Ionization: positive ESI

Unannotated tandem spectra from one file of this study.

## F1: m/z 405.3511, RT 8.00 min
189.1636 ... 100, 81.0704 ... 92,
93.0706 ... 67, 147.1173 ... 58,
227.1799 ... 23, 69.0706 ... 21,
135.1166 ... 18, 175.1480 ... 17

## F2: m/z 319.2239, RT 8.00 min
218.2313 ... 100

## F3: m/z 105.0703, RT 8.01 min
77.0391 ... 100

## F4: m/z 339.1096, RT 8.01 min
183.0315 ... 100, 116.9851 ... 90,
241.0734 ... 81, 131.0004 ... 58,
195.0324 ... 49, 177.0545 ... 28,
169.0162 ... 24, 223.0629 ... 22

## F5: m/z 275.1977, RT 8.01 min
215.1370 ... 100, 56.3631 ... 71

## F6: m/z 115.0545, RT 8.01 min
115.0546 ... 100, 89.0389 ... 24,
53.5713 ... 9, 90.9497 ... 7,
93.5133 ... 6, 50.2371 ... 6

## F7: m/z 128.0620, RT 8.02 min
58.4766 ... 100

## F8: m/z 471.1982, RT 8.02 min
221.0744 ... 100, 121.0505 ... 95

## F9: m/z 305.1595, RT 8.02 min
195.0866 ... 100, 235.1172 ... 40,
185.0657 ... 21, 117.0398 ... 20

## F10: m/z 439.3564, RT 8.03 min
203.1797 ... 100, 95.0857 ... 61,
81.0703 ... 45, 67.0548 ... 26,
161.1326 ... 20, 79.0548 ... 20

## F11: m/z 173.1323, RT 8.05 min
119.0857 ... 100, 91.0545 ... 65

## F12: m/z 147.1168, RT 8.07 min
105.0701 ... 100, 119.0859 ... 49,
62.8416 ... 20
